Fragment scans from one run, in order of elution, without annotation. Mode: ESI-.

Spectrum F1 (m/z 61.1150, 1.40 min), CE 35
[60.992, 1.00]

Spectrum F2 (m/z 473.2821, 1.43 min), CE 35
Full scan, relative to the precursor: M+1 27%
[473.282, 1.00];[457.251, 0.05];[398.322, 0.01];[251.023, 0.01];[244.981, 0.01];[216.111, 0.03];[216.097, 0.03];[213.070, 0.01];[205.159, 0.08];[204.788, 0.01];[184.188, 0.01];[96.959, 0.01];[93.895, 0.01]

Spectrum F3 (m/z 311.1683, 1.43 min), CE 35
[311.169, 1.00];[300.852, 0.01];[250.939, 0.01];[215.784, 0.09];[206.949, 0.09];[204.913, 0.10];[188.939, 0.23];[184.019, 0.03];[183.011, 0.19];[166.053, 0.03];[111.044, 0.01];[96.959, 0.01];[82.953, 0.04];[56.995, 0.06]

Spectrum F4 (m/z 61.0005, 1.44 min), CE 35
[60.992, 1.00]

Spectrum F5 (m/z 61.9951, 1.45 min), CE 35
[61.995, 0.32];[61.987, 1.00]

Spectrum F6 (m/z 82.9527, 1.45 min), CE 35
[82.953, 1.00];[66.958, 0.05]

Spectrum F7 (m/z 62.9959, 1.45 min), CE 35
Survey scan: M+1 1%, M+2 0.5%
[62.996, 1.00]

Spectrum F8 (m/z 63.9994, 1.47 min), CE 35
[63.999, 0.35];[63.991, 1.00];[63.961, 0.03];[62.996, 0.01]

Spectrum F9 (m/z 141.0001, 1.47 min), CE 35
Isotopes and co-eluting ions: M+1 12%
[141.000, 0.58];[129.171, 0.10];[84.921, 0.10];[74.992, 1.00];[64.986, 0.09];[63.961, 0.70]

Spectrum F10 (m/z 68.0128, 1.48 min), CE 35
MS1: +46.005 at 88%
[68.013, 1.00];[65.997, 0.02];[59.321, 0.02];[56.553, 0.01];[55.257, 0.01];[53.609, 0.01];[50.002, 0.37]

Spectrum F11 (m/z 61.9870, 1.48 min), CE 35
[61.995, 0.31];[61.987, 1.00];[60.992, 0.01]

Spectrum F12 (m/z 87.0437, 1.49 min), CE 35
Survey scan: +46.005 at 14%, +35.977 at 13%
[87.044, 1.00];[78.893, 0.04];[69.046, 0.04]

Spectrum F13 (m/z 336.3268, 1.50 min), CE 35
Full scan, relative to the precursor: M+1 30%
[336.327, 1.00];[317.009, 0.02];[297.001, 0.02];[219.069, 0.07];[58.029, 0.04]

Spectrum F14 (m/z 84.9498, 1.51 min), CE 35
[84.950, 1.00];[68.955, 0.05]

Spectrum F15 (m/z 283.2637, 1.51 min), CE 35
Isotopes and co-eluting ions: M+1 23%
[283.264, 1.00];[265.181, 0.01];[171.102, 0.01]

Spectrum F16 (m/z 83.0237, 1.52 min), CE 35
[83.024, 0.47];[66.958, 1.00]

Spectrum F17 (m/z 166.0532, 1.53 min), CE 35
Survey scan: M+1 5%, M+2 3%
[166.053, 1.00];[80.964, 0.04];[79.956, 0.48]

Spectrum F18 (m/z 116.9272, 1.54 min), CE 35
[116.927, 1.00];[99.924, 0.19];[90.008, 0.01];[73.028, 0.01]

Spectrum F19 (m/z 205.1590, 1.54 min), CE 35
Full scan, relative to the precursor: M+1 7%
[205.159, 1.00];[189.128, 0.01];[166.054, 0.03];[161.060, 0.01];[96.959, 0.01];[79.956, 0.01];[59.984, 0.01];[56.995, 0.05]

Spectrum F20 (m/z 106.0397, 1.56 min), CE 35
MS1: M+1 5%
[106.040, 1.00];[79.029, 0.01];[65.013, 0.14];[64.018, 0.11];[59.995, 0.06]

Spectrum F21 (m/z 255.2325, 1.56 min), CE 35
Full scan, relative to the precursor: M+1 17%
[255.233, 1.00];[255.069, 0.01]

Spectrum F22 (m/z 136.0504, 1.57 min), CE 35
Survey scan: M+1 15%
[136.051, 1.00];[120.868, 0.39];[118.040, 0.48];[84.938, 0.40];[65.013, 0.52];[64.969, 0.43];[63.961, 0.64]

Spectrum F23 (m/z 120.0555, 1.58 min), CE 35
[120.056, 1.00];[79.956, 0.04];[71.897, 0.04];[68.963, 0.04];[65.013, 0.04];[61.970, 0.04];[52.954, 0.04]

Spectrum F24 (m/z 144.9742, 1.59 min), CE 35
[130.097, 0.13];[118.040, 1.00];[100.924, 0.15];[99.080, 0.16];[74.986, 0.15];[68.935, 0.15];[65.903, 0.11]

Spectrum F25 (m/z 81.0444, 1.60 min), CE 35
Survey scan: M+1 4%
[81.045, 1.00];[65.013, 0.18];[64.018, 0.05]

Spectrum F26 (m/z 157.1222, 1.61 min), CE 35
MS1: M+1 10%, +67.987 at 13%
[157.122, 1.00];[130.040, 0.05];[116.927, 0.01];[115.029, 0.02];[113.060, 0.01];[93.053, 0.28];[92.049, 0.12];[91.029, 0.01];[90.970, 0.07];[89.013, 0.01];[79.980, 0.03];[78.972, 0.02];[74.992, 0.01];[65.013, 0.02]

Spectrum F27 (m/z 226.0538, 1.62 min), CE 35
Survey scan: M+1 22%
[226.054, 0.55];[182.126, 0.08];[156.011, 1.00];[151.039, 0.04];[146.053, 0.09];[141.001, 0.30];[138.055, 0.04];[93.033, 0.04];[92.049, 0.09];[69.055, 0.04];[68.997, 0.04];[63.961, 0.05];[61.987, 0.05];[57.033, 0.92]

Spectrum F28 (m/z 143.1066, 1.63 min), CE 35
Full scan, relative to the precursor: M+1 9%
[143.107, 1.00];[138.917, 0.01];[127.170, 0.01];[108.983, 0.01];[99.925, 0.07];[76.990, 0.02];[71.988, 0.02];[71.952, 0.01];[65.013, 0.02];[51.949, 0.01]

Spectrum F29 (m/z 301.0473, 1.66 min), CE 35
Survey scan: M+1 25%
[301.047, 1.00];[281.041, 0.15];[261.035, 0.16];[257.154, 0.09];[257.118, 0.08];[241.029, 0.10];[227.107, 0.18];[226.203, 0.07];[157.026, 0.13];[123.044, 0.06];[97.028, 0.07];[96.959, 0.21];[80.964, 0.06];[79.956, 0.09]

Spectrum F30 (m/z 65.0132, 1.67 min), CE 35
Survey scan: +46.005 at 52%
[65.013, 1.00];[64.969, 0.01];[64.005, 0.02]

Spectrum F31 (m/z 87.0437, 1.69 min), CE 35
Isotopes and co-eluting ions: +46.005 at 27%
[87.044, 1.00];[78.918, 0.03];[68.959, 0.03];[61.978, 0.03]

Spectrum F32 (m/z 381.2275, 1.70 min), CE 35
[381.228, 1.00];[195.102, 0.12];[167.107, 0.14];[145.049, 0.16];[135.080, 0.11];[115.039, 0.40];[109.065, 0.13];[97.028, 0.09];[95.049, 0.11];[83.049, 0.10];[72.992, 0.30];[71.013, 0.16];[69.033, 0.11];[59.013, 0.31]

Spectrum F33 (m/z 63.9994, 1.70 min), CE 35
[63.999, 1.00];[57.458, 0.03]

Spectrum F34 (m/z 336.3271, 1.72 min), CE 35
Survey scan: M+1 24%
[336.327, 1.00];[214.747, 0.02];[139.076, 0.02];[135.081, 0.02];[127.917, 0.02];[121.065, 0.02];[109.064, 0.02];[96.959, 0.04];[96.077, 0.02];[58.029, 0.05]

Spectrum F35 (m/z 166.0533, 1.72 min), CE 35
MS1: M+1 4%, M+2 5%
[166.053, 1.00];[80.964, 0.04];[79.956, 0.48]

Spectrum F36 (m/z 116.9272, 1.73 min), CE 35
[116.927, 1.00];[99.925, 0.18];[73.028, 0.01]

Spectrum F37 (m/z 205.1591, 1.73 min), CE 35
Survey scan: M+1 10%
[205.159, 1.00];[189.128, 0.01];[166.053, 0.03];[161.133, 0.01];[161.096, 0.01];[161.060, 0.01];[161.024, 0.01];[133.065, 0.01];[79.956, 0.01];[59.984, 0.01];[59.013, 0.01];[56.995, 0.03]

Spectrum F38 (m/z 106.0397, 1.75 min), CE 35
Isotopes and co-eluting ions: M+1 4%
[106.040, 1.00];[79.029, 0.01];[75.953, 0.01];[65.013, 0.15];[64.018, 0.11];[59.995, 0.06]

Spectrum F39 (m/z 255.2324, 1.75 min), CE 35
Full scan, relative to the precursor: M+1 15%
[255.233, 1.00];[218.003, 0.01]

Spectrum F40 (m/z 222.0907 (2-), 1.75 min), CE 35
[222.091, 0.28];[207.085, 0.01];[207.033, 0.03];[203.013, 0.02];[159.023, 0.02];[139.017, 0.02];[123.080, 0.01];[119.010, 0.03];[97.065, 0.02];[96.959, 0.97];[95.951, 0.05];[79.956, 1.00];[71.049, 0.02];[59.013, 0.02]

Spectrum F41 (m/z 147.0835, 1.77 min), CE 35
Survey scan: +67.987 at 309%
[147.084, 0.70];[121.031, 1.00];[119.024, 0.06];[106.040, 0.03];[105.081, 0.02];[105.044, 0.05];[91.029, 0.03];[65.997, 0.03];[65.013, 0.03];[61.987, 0.21];[60.974, 0.11];[57.974, 0.03]

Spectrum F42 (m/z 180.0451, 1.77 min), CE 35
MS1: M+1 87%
[180.045, 0.09];[156.920, 0.01];[153.055, 0.01];[140.964, 0.02];[138.909, 0.01];[137.060, 0.02];[137.024, 0.01];[136.076, 0.03];[136.047, 0.06];[111.044, 0.01];[96.959, 1.00];[95.951, 0.01];[79.956, 0.05];[74.992, 0.03]

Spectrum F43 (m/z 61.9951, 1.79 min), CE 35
[61.995, 0.37];[61.987, 1.00]

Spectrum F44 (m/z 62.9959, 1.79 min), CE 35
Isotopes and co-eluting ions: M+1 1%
[62.996, 1.00];[60.992, 0.01]

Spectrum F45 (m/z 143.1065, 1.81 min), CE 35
[143.107, 1.00];[117.069, 0.01];[114.944, 0.01];[111.935, 0.01];[99.924, 0.06];[67.886, 0.01]

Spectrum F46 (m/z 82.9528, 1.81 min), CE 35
[82.953, 1.00];[66.958, 0.05]

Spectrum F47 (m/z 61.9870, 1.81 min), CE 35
[61.995, 0.37];[61.987, 1.00];[60.992, 0.01]

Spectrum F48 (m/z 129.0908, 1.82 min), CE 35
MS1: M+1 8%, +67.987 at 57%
[129.091, 1.00];[85.028, 0.03];[59.013, 0.02];[51.983, 0.02]

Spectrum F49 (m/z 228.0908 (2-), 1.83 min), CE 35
[397.168, 0.05];[317.105, 0.02];[228.091, 0.33];[218.495, 0.04];[218.482, 0.02];[206.949, 0.05];[188.939, 0.11];[156.012, 0.14];[152.042, 0.02];[141.000, 0.05];[96.959, 1.00];[95.951, 0.07];[79.956, 0.85];[59.013, 0.08]

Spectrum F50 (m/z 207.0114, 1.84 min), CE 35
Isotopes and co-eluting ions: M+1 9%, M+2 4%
[207.011, 1.00];[163.112, 0.01];[163.039, 0.01];[143.049, 0.19];[135.080, 0.01];[109.065, 0.01];[79.956, 0.05]

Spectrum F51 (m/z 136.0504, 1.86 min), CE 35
[136.051, 1.00];[119.043, 0.61];[118.040, 0.63];[108.125, 0.52];[108.020, 0.81];[93.033, 0.58];[63.894, 0.49];[54.058, 0.54]

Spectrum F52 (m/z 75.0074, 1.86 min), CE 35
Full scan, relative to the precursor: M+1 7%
[75.007, 1.00];[72.161, 0.04];[69.165, 0.03];[66.274, 0.04];[59.966, 0.16];[59.116, 0.03];[51.850, 0.03]

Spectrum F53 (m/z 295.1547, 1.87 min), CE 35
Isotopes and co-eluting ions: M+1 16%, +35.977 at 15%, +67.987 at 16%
[295.155, 1.00];[277.145, 0.32];[233.154, 0.28];[188.939, 0.48];[167.071, 0.35];[135.081, 0.24];[123.080, 0.78];[109.065, 0.45];[99.044, 0.79];[95.049, 0.27];[83.049, 0.32];[81.033, 0.51];[69.033, 0.33];[59.013, 0.32]

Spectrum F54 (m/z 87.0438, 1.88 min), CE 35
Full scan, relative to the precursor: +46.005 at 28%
[87.044, 1.00];[69.885, 0.03];[68.946, 0.03]

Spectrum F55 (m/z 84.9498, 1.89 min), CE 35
[84.950, 1.00];[68.955, 0.05]

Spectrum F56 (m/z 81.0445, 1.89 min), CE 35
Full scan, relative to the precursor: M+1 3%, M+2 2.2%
[81.045, 1.00];[65.013, 0.19];[64.018, 0.05]

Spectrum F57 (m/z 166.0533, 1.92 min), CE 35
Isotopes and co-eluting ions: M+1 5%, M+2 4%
[166.053, 1.00];[80.964, 0.04];[79.956, 0.47]

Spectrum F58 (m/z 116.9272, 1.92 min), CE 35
[116.927, 1.00];[99.924, 0.20]

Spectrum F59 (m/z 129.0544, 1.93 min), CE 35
[129.055, 1.00];[104.129, 0.17];[101.116, 0.17];[83.049, 0.22];[66.056, 0.17];[65.013, 0.18];[52.019, 0.16]

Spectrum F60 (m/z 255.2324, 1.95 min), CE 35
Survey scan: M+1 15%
[255.233, 1.00];[218.000, 0.01];[179.034, 0.01];[153.055, 0.01];[135.044, 0.01];[125.060, 0.02]

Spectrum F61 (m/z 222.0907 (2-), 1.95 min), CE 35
[222.091, 0.32];[217.573, 0.05];[207.086, 0.02];[207.032, 0.03];[201.235, 0.02];[148.990, 0.02];[134.022, 0.02];[96.959, 1.00];[95.951, 0.05];[79.956, 0.92];[71.941, 0.02];[71.925, 0.02];[71.049, 0.04];[59.013, 0.02]

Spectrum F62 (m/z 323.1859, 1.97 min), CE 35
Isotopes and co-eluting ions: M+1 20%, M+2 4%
[323.186, 1.00];[287.165, 0.10];[203.143, 0.07];[179.107, 0.22];[167.107, 0.13];[125.060, 0.06];[121.101, 0.05];[97.065, 0.11];[85.028, 0.88];[84.020, 0.07];[83.049, 0.06];[69.033, 0.14];[59.013, 0.09];[57.033, 0.17]

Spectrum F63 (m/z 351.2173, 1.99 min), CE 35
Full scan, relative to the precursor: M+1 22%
[351.217, 1.00];[333.207, 0.02];[207.138, 0.06];[167.107, 0.04];[127.075, 0.23];[109.065, 0.02];[109.028, 0.02];[97.028, 0.03];[85.028, 0.05];[83.049, 0.02];[81.033, 0.02];[69.033, 0.04];[59.013, 0.03];[57.033, 0.02]

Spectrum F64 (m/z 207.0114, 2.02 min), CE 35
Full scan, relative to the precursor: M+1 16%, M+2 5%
[207.011, 1.00];[163.112, 0.01];[143.049, 0.18];[109.065, 0.01];[79.956, 0.05]

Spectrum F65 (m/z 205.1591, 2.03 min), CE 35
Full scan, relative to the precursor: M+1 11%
[205.159, 1.00];[189.128, 0.01];[166.053, 0.03];[161.096, 0.01];[161.060, 0.01];[161.023, 0.02];[79.956, 0.01];[75.008, 0.02];[56.995, 0.02]

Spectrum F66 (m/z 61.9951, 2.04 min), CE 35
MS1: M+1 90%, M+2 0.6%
[61.995, 0.39];[61.987, 1.00];[60.992, 0.01]

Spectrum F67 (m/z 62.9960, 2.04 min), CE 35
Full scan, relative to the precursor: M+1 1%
[62.996, 1.00];[60.992, 0.01]

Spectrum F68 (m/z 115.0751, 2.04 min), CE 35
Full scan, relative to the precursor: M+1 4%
[115.075, 1.00];[97.930, 0.03];[92.921, 0.01];[81.868, 0.01];[79.019, 0.01];[73.040, 0.01];[71.049, 0.01];[64.958, 0.01];[54.061, 0.01];[53.945, 0.01];[52.977, 0.01]

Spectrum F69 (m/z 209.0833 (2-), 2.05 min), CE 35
[305.106, 0.01];[209.083, 0.28];[207.033, 0.03];[194.077, 0.02];[165.091, 0.02];[143.049, 0.04];[123.081, 0.01];[97.065, 0.02];[96.959, 0.92];[95.951, 0.12];[81.952, 0.02];[79.956, 1.00];[71.049, 0.03];[59.013, 0.02]

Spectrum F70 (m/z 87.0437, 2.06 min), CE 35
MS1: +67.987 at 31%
[87.044, 1.00];[72.033, 0.03];[69.044, 0.03];[68.991, 0.03]

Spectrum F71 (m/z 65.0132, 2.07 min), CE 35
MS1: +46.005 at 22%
[65.013, 1.00];[64.978, 0.01];[64.969, 0.01];[64.005, 0.02]

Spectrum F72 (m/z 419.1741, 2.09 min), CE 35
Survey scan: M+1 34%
[419.174, 0.69];[383.206, 0.02];[379.237, 0.01];[375.169, 0.02];[339.218, 0.02];[185.027, 0.02];[183.102, 0.03];[181.123, 0.04];[98.954, 0.03];[96.959, 1.00];[82.953, 0.02];[79.956, 0.25];[61.987, 0.02];[59.013, 0.02]

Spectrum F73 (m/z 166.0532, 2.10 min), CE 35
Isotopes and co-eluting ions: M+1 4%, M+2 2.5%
[166.053, 1.00];[90.008, 0.01];[80.964, 0.04];[79.956, 0.47]

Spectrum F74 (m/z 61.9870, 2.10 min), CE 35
[61.995, 0.42];[61.987, 1.00];[60.992, 0.01]

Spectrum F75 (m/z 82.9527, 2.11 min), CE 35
[82.953, 1.00];[66.958, 0.05]

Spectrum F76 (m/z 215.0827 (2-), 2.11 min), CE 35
[215.083, 0.21];[171.102, 0.07];[153.091, 0.03];[149.115, 0.16];[147.100, 0.08];[144.000, 0.03];[142.996, 0.03];[135.009, 0.03];[96.959, 1.00];[93.053, 0.03];[85.028, 0.12];[79.956, 0.33];[66.965, 0.21];[65.957, 0.08]

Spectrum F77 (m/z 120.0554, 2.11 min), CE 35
[120.056, 1.00];[92.049, 0.04];[68.959, 0.03];[67.920, 0.03];[65.997, 0.04];[65.013, 0.04];[58.920, 0.03];[55.910, 0.03]

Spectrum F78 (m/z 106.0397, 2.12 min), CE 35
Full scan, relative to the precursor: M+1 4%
[106.040, 1.00];[65.013, 0.14];[64.018, 0.11];[59.995, 0.07]

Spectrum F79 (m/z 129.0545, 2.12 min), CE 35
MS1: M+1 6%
[129.055, 1.00];[111.477, 0.22];[83.049, 0.31];[65.755, 0.21];[62.677, 0.23]

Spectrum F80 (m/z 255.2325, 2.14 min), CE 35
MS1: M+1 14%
[255.233, 1.00];[179.034, 0.01];[153.055, 0.02];[135.044, 0.01];[125.060, 0.03]

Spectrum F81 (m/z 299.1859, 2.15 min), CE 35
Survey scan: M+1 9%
[299.186, 1.00];[263.165, 0.03];[227.128, 0.02];[215.825, 0.03];[209.118, 0.06];[169.086, 0.07];[165.128, 0.02];[141.091, 0.33];[125.096, 0.02];[111.080, 0.05];[101.059, 0.02];[85.028, 0.15];[59.013, 0.02];[57.033, 0.03]

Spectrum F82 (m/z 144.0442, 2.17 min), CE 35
[144.044, 1.00];[118.040, 0.01];[116.049, 0.01];[99.925, 0.03];[65.013, 0.01]

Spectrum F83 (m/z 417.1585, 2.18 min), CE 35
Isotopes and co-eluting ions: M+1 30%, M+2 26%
[417.159, 0.54];[381.192, 0.03];[253.093, 0.06];[181.086, 0.30];[163.076, 0.12];[137.096, 0.06];[99.044, 0.02];[96.959, 1.00];[84.020, 0.04];[82.953, 0.02];[79.956, 0.15];[69.033, 0.02];[61.987, 0.02];[59.013, 0.03]

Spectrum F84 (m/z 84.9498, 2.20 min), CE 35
[84.950, 1.00];[68.955, 0.05]

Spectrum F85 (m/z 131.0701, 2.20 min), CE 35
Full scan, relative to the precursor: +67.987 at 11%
[131.070, 0.73];[129.054, 0.02];[116.987, 0.01];[113.059, 0.03];[89.013, 0.05];[85.065, 1.00];[83.049, 0.02];[75.008, 0.03];[68.970, 0.01];[65.013, 0.03]

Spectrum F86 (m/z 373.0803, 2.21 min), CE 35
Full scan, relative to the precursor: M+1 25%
[373.081, 0.14];[96.959, 1.00];[80.964, 0.01];[79.956, 0.04]

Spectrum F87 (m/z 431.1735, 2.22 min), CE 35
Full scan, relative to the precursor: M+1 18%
[431.174, 0.70];[387.225, 0.03];[351.217, 0.05];[219.752, 0.01];[207.139, 0.02];[195.102, 0.02];[167.107, 0.02];[96.959, 1.00];[85.028, 0.01];[82.953, 0.02];[79.956, 0.16]

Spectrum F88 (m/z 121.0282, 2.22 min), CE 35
[121.028, 1.00];[108.020, 0.01];[106.041, 0.01];[100.929, 0.01];[93.033, 0.04];[65.997, 0.02]

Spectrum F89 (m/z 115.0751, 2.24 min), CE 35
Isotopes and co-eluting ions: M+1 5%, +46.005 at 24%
[115.075, 1.00];[106.986, 0.01];[97.930, 0.01];[73.090, 0.01];[72.972, 0.01];[71.049, 0.01];[69.973, 0.01];[69.920, 0.01];[67.033, 0.01];[56.986, 0.01];[53.059, 0.01]

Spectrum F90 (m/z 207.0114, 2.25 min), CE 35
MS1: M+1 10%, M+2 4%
[207.011, 1.00];[163.112, 0.01];[163.075, 0.01];[143.049, 0.17];[135.044, 0.01];[109.065, 0.02];[79.956, 0.07];[59.013, 0.01];[56.995, 0.01]

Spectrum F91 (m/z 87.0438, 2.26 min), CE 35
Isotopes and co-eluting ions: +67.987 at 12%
[87.044, 1.00];[53.035, 0.03]

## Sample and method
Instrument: Q Exactive
Preparation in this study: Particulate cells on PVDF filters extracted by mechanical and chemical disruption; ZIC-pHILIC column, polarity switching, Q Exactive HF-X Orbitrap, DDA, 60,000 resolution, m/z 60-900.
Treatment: 13C7,15N-labelled homarine
Setting: Puget Sound seawater, 8 m depth, summer
Dose: 90 nM
Material: marine particulate matter on filter
Latitude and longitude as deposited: 48.15 N, 123.01 W
Method: HILIC negative mode DDA
Time: 96 hours
Study: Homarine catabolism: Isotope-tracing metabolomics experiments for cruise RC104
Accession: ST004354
